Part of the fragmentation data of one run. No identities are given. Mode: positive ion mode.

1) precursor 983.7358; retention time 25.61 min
          mz          int
-------------------------
    129.9873            4
    265.9631            4
    981.6998           13
    983.7356          100

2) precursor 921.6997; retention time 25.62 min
          mz          int
-------------------------
    226.9517            3
    921.6995          100

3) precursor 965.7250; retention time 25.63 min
          mz          int
-------------------------
    683.4684            1
    965.7258          100

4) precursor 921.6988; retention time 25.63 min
          mz          int
-------------------------
    226.9523            2
    921.6993          100

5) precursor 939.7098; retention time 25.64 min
          mz          int
-------------------------
    939.7097          100

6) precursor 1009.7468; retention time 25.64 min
          mz          int
-------------------------
    430.9145            2
   1009.7510          100

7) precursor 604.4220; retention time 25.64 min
          mz          int
-------------------------
     85.9976            3
     90.9769            7
    129.9871            7
    158.9650            3
    226.9515           10
    265.9622           30
    604.4223          100

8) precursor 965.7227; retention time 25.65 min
          mz          int
-------------------------
    265.9633            1
    683.4718            1
    755.4938            1
    965.7245          100

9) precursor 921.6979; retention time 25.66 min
          mz          int
-------------------------
    921.6982          100

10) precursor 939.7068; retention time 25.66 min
          mz          int
-------------------------
    265.9631            3
    937.6700            5
    939.7073          100

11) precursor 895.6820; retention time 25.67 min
          mz          int
-------------------------
     90.9762            4
    129.9873            2
    226.9512            4
    265.9626            6
    401.9367            3
    895.6827          100

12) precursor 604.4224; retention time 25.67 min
          mz          int
-------------------------
     85.9972            3
     90.9767            4
    129.9873            6
    226.9507           10
    265.9625           19
    604.4222          100

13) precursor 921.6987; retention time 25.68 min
          mz          int
-------------------------
    265.9616            1
    921.6995          100

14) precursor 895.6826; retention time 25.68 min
          mz          int
-------------------------
     90.9771            2
    129.9875            2
    226.9525            2
    265.9632            3
    895.6840          100

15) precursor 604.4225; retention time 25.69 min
          mz          int
-------------------------
     85.9980            3
     90.9765            4
    129.9874            5
    226.9516            8
    265.9623           19
    604.4227          100

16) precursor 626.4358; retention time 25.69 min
          mz          int
-------------------------
    626.4363          100

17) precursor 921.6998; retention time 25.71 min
          mz          int
-------------------------
    639.4456            1
    711.4641            1
    921.6984          100

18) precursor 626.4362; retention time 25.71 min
          mz          int
-------------------------
    284.9942            1
    626.4362          100

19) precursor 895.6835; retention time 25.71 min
          mz          int
-------------------------
    129.9873            2
    226.9523            3
    265.9622            2
    401.9368            2
    895.6840          100

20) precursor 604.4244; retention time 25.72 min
          mz          int
-------------------------
     85.9977            4
     90.9766            7
    129.9876            8
    226.9512           13
    265.9629           27
    401.9384            3
    604.4229          100

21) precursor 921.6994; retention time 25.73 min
          mz          int
-------------------------
    639.4432            1
    921.7002          100

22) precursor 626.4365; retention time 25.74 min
          mz          int
-------------------------
    626.4369          100

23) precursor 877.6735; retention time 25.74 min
          mz          int
-------------------------
     90.9765            2
    129.9867            2
    226.9512            3
    265.9630            3
    362.9258            2
    401.9375            2
    430.9138            1
    877.6724          100

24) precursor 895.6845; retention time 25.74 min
          mz          int
-------------------------
     90.9770            3
    226.9516            6
    895.6833          100

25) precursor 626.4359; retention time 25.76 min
          mz          int
-------------------------
    626.4362          100

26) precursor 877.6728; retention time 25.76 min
          mz          int
-------------------------
     90.9770            2
    129.9879            1
    226.9531            1
    265.9615            2
    362.9269            1
    401.9382            1
    469.9232            1
    877.6730          100

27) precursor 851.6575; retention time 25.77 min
          mz          int
-------------------------
    129.9878            6
    226.9521            6
    265.9624           11
    626.4355           10
    626.9384            5
    851.6582          100

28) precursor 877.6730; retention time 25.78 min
          mz          int
-------------------------
     90.9766            1
    129.9880            1
    226.9519            1
    265.9621            2
    362.9263            1
    401.9383            1
    877.6730          100

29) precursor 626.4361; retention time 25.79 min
          mz          int
-------------------------
    626.4361          100

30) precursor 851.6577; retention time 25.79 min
          mz          int
-------------------------
     90.9768            3
    129.9877            4
    226.9518            6
    265.9620           11
    626.4351            4
    626.9370            5
    648.4496            4
    851.6584          100

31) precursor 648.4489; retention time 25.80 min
          mz          int
-------------------------
    309.2797            1
    613.4263            3
    613.9277            1
    648.4497          100

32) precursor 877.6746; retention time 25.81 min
          mz          int
-------------------------
     90.9766            1
    226.9520            1
    265.9611            1
    401.9378            1
    469.9259            1
    877.6736          100

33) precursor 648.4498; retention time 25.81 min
          mz          int
-------------------------
    309.2784            2
    613.4297            1
    613.9313            1
    648.4493          100

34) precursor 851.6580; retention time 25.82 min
          mz          int
-------------------------
     90.9770            3
    129.9879            3
    226.9519            5
    265.9631            8
    626.4361            3
    648.4495            5
    648.9534            4
    649.4543            2
    851.6588          100

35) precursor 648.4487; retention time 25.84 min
          mz          int
-------------------------
    309.2796            2
    310.2805            1
    648.4494          100

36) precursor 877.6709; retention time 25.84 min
          mz          int
-------------------------
     90.9768            1
    129.9877            1
    226.9519            1
    265.9629            1
    362.9261            1
    401.9377            1
    877.6735          100

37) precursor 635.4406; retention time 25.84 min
          mz          int
-------------------------
     90.9767           12
    226.9521           29
    294.9401            4
    362.9266            4
    633.4478            3
    635.4409          100

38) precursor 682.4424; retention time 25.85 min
          mz          int
-------------------------
    129.9879            6
    265.9626            5
    304.9734            5
    648.4487          100
    648.9503           76
    649.4524           28
    649.9518            8

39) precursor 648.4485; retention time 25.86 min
          mz          int
-------------------------
    309.2781            2
    648.4484          100

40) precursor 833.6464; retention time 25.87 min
          mz          int
-------------------------
    648.4509            6
    833.6470          100

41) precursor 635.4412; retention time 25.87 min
          mz          int
-------------------------
     90.9765            8
    158.9633            2
    226.9519           19
    294.9383            2
    362.9253            4
    633.4512            2
    635.4406          100

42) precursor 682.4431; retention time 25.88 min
          mz          int
-------------------------
    129.9881            5
    265.9639            5
    304.9738            7
    648.4488          100
    648.9506           77
    649.4524           30
    649.9549            9

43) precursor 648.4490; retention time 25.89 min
          mz          int
-------------------------
    309.2786            2
    648.4491          100

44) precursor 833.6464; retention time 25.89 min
          mz          int
-------------------------
    265.9633            2
    648.4489            4
    648.9497            2
    833.6464          100

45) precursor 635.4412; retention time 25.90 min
          mz          int
-------------------------
     90.9766            7
    226.9513           14
    362.9268            3
    633.4498            3
    635.4410          100

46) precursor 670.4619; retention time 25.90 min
          mz          int
-------------------------
     90.9763            4
    129.9872            4
    226.9522            7
    265.9623           11
    401.9385            2
    635.4402           12
    635.9427            8
    636.4415            4
    670.4624          100

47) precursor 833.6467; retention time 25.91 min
          mz          int
-------------------------
    265.9626            1
    648.4474            1
    801.5365            1
    833.6459          100

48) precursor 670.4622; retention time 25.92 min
          mz          int
-------------------------
     90.9768            2
    129.9877            2
    226.9522            3
    265.9623            5
    309.2790            2
    635.4420            7
    635.9444            5
    636.4439            2
    670.4623          100

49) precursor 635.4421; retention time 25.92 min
          mz          int
-------------------------
     90.9766            6
    226.9516           14
    362.9248            4
    633.4457            3
    635.4403          100

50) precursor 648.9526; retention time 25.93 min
          mz          int
-------------------------
    648.4482          100
    648.9501           77
    649.4517           32

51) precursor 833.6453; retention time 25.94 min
          mz          int
-------------------------
    801.5337            1
    802.0356            1
    833.6464          100

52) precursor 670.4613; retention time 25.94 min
          mz          int
-------------------------
    129.9876            1
    226.9512            1
    265.9613            2
    309.2781            2
    635.4392            1
    635.9417            1
    670.4609          100

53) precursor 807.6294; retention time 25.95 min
          mz          int
-------------------------
     90.9765            5
    129.9873            5
    226.9501            6
    265.9627           14
    362.9264            4
    401.9392            4
    670.4598           22
    670.9613           16
    671.4658            8
    807.6288          100

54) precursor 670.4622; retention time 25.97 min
          mz          int
-------------------------
     90.9768            1
    129.9866            1
    226.9517            1
    265.9622            2
    309.2791            3
    310.2821            1
    670.4622          100

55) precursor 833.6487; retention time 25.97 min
          mz          int
-------------------------
    801.5334            1
    802.0342            2
    833.6462          100

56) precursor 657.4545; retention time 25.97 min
          mz          int
-------------------------
    655.4567            9
    657.4543          100

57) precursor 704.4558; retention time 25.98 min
          mz          int
-------------------------
     90.9769           10
    226.9519           13
    670.4614          100
    670.9628           70
    671.4640           34
    671.9650           11

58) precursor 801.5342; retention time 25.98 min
          mz          int
-------------------------
    309.2792            5
    801.5322          100

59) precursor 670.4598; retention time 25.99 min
          mz          int
-------------------------
    265.9622            1
    309.2784            3
    310.2812            1
    670.4613          100

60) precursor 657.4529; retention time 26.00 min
          mz          int
-------------------------
    655.4557            6
    657.4531          100

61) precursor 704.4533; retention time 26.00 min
          mz          int
-------------------------
     90.9770            6
    226.9508            8
    362.9268            4
    670.4609          100
    670.9627           79
    671.4645           30
    671.9659            8

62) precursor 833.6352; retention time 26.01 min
          mz          int
-------------------------
    801.5325            4
    802.0335            4
    833.6440          100

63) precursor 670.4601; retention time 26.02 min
          mz          int
-------------------------
    226.9514            1
    265.9620            1
    309.2783            3
    310.2814            1
    670.4608          100

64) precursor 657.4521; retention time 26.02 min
          mz          int
-------------------------
    655.4539            3
    657.4533          100

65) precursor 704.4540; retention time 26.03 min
          mz          int
-------------------------
     90.9763            9
    226.9514           12
    362.9260            6
    670.4612          100
    670.9629           81
    671.4645           34
    671.9664           12

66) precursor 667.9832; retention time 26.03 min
          mz          int
-------------------------
    265.2540            7
    309.2790          100
    310.2819           28

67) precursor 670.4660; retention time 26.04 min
          mz          int
-------------------------
    129.9874            1
    226.9513            1
    265.9632            2
    309.2796            2
    310.2828            1
    670.4624          100

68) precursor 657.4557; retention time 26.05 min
          mz          int
-------------------------
    655.4590            2
    657.4536          100

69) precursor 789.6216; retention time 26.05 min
          mz          int
-------------------------
    670.4622           15
    670.9631           12
    789.6193          100

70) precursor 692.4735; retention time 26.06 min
          mz          int
-------------------------
    309.2777            4
    657.4545           16
    657.9547           11
    658.4568            5
    692.4744          100

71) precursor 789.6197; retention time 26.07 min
          mz          int
-------------------------
    670.4615            7
    670.9635            3
    789.6185          100

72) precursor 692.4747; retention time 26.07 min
          mz          int
-------------------------
    309.2788            3
    657.4537            6
    657.9561            7
    658.4584            3
    692.4739          100

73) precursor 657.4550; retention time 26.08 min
          mz          int
-------------------------
    655.4540            2
    657.4531          100

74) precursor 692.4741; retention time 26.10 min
          mz          int
-------------------------
    309.2780            3
    657.4543            2
    657.9567            1
    658.4570            1
    692.4741          100

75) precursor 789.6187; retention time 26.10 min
          mz          int
-------------------------
    304.9727            1
    670.4623            2
    670.9635            1
    789.6198          100

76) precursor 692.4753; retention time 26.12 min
          mz          int
-------------------------
    284.9935            1
    309.2784            4
    310.2820            1
    657.4536            1
    692.4747          100

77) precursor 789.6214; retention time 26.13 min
          mz          int
-------------------------
    304.9741            1
    789.6194          100

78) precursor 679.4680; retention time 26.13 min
          mz          int
-------------------------
    677.4713           12
    679.4668          100

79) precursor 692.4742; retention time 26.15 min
          mz          int
-------------------------
    309.2791            4
    310.2820            1
    692.4745          100

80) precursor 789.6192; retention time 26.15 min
          mz          int
-------------------------
    129.9883            1
    265.9637            1
    304.9714            1
    789.6183          100

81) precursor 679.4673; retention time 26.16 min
          mz          int
-------------------------
    309.2772            2
    677.4717            5
    679.4650          100

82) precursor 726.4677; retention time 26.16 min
          mz          int
-------------------------
    692.4727          100
    692.9746           80
    693.4773           33
    693.9747           11

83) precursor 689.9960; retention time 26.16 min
          mz          int
-------------------------
    226.9512            5
    309.2784          100
    310.2824           28
    689.9959            5

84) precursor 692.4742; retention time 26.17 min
          mz          int
-------------------------
    309.2786            4
    310.2820            1
    692.4741          100

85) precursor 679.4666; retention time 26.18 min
          mz          int
-------------------------
    283.2632            2
    309.2785            2
    677.4705            3
    679.4666          100

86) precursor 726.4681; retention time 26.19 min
          mz          int
-------------------------
    692.4733          100
    692.9763           80
    693.4781           37
    693.9794           13

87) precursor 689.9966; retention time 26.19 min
          mz          int
-------------------------
     95.0859            6
    309.2787          100
    310.2822           22

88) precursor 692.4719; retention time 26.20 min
          mz          int
-------------------------
    309.2784            5
    310.2824            1
    692.4746          100

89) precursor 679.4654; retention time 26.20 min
          mz          int
-------------------------
    283.2632            2
    309.2789            2
    677.4725            1
    679.4662          100

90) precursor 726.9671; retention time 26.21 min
          mz          int
-------------------------
    692.4751          100
    692.9758           87
    693.4781           42
    693.9780           16

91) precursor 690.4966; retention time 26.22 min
          mz          int
-------------------------
     69.0698            8
    265.2521            7
    309.2790          100
    310.2828           22

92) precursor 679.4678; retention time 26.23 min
          mz          int
-------------------------
    283.2612            3
    677.4741            2
    679.4662          100

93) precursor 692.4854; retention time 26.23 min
          mz          int
-------------------------
    309.2775          100
    310.2812           20

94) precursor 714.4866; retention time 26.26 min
          mz          int
-------------------------
     90.9762            3
    129.9879           11
    226.9506            5
    265.9617           12
    304.9734            7
    309.2797            3
    679.4677           12
    679.9687            7
    680.4684            4
    714.4869          100

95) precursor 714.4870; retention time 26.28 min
          mz          int
-------------------------
     85.9977            2
     90.9763            2
    129.9873            5
    226.9516            2
    265.9619            6
    304.9728            4
    309.2791            3
    679.4659            3
    679.9695            3
    714.4874          100

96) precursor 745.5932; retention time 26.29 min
          mz          int
-------------------------
    265.9620            4
    714.4864           24
    714.9872           16
    715.4894            7
    745.5929          100

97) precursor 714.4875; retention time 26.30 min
          mz          int
-------------------------
     85.9971            1
     90.9760            1
    129.9879            2
    226.9503            2
    265.9622            4
    304.9737            1
    309.2787            4
    310.2817            1
    714.4883          100

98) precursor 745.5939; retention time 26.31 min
          mz          int
-------------------------
    129.9881            2
    265.9627            2
    714.4880           21
    714.9902           16
    715.4899            5
    745.5943          100

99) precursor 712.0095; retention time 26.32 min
          mz          int
-------------------------
     85.9974           11
     90.9765            9
    129.9877           21
    226.9506           13
    265.9626           48
    304.9739           15
    309.2790          100
    310.2827           17

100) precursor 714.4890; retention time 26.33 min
          mz          int
-------------------------
     90.9767            1
    129.9877            1
    226.9528            1
    265.9625            3
    304.9741            1
    309.2790            4
    310.2827            1
    714.4889          100

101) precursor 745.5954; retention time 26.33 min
          mz          int
-------------------------
    265.9631            2
    714.4876           25
    714.9896           17
    715.4897            5
    745.5939          100

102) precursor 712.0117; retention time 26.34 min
          mz          int
-------------------------
    129.9874           19
    226.9518           10
    265.9624           36
    304.9738           10
    309.2793          100
    310.2822           18
    401.9350            7
    709.9722            6
    712.0099            9

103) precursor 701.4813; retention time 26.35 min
          mz          int
-------------------------
     90.9766           17
    158.9651            4
    226.9520           21
    294.9409            5
    362.9264           12
    430.9140            7
    701.4810          100

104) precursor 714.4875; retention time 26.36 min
          mz          int
-------------------------
    129.9877            1
    265.9628            2
    304.9731            1
    309.2793            4
    310.2824            1
    714.4886          100

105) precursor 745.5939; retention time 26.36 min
          mz          int
-------------------------
    226.9514            1
    714.4885           32
    714.9893           20
    715.4920            6
    745.5945          100

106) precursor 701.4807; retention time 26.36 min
          mz          int
-------------------------
     90.9765           13
    226.9518           16
    294.9390            3
    362.9263            8
    430.9125            4
    701.4805          100

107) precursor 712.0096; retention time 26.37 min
          mz          int
-------------------------
     85.9981            6
     90.9763            8
    129.9871           12
    226.9507            8
    265.9619           29
    304.9731            9
    309.2786          100
    310.2823           26
    712.0095            8

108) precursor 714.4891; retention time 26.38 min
          mz          int
-------------------------
    129.9877            1
    265.9622            2
    304.9728            1
    309.2785            5
    310.2825            1
    714.4876          100

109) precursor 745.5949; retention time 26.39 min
          mz          int
-------------------------
    265.9629            2
    714.4873           34
    714.9893           23
    715.4903            6
    745.5941          100

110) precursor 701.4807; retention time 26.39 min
          mz          int
-------------------------
     90.9767            8
    149.0179            2
    158.9643            3
    226.9518            8
    283.2643            3
    294.9392            2
    362.9278            6
    430.9145            2
    701.4814          100

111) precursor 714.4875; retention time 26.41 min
          mz          int
-------------------------
     90.9770            1
    129.9875            1
    265.9622            2
    304.9740            1
    309.2786            5
    310.2826            1
    714.4880          100

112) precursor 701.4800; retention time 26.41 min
          mz          int
-------------------------
     90.9763            7
    226.9512           10
    283.2637            2
    362.9261            4
    430.9140            2
    701.4792          100

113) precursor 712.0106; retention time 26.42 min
          mz          int
-------------------------
     69.0700            6
     85.9972            6
    129.9873           13
    226.9501            8
    265.9622           45
    304.9735           16
    309.2787          100
    310.2819           26
    709.4670            7
    712.0089            9

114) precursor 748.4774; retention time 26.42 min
          mz          int
-------------------------
    129.9878            7
    265.9615            6
    304.9723            6
    709.3793            5
    714.4869          100
    714.9894           83
    715.4893           38
    715.9909           11
    745.5898           11
    746.5965           72

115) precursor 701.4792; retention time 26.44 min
          mz          int
-------------------------
     90.9765            7
    158.9639            3
    226.9515           10
    283.2639            2
    362.9275            4
    430.9138            3
    701.4791          100

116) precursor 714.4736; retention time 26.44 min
          mz          int
-------------------------
     85.9977           18
     90.9768           17
    129.9877           42
    226.9515           21
    265.9624           81
    304.9741           28
    309.2788          100
    310.2827           24

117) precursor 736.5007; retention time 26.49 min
          mz          int
-------------------------
    309.2787            5
    701.4818           13
    701.9821           13
    702.4852            4
    736.5019          100

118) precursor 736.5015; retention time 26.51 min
          mz          int
-------------------------
    309.2786            3
    701.4814            2
    701.9843            2
    736.5012          100

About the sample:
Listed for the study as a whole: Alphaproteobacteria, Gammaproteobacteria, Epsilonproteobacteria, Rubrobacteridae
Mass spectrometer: maXis
Study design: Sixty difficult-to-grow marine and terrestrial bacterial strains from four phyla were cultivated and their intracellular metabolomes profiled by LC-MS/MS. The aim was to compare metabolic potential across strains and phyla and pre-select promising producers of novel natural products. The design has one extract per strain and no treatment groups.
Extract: acetone extract of biomass
Method: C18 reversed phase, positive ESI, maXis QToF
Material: bacterial cells
Data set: A metabolomics toolbox to assess and compare the metabolic potential of unexplored recalcitrant bacteria
Keywords: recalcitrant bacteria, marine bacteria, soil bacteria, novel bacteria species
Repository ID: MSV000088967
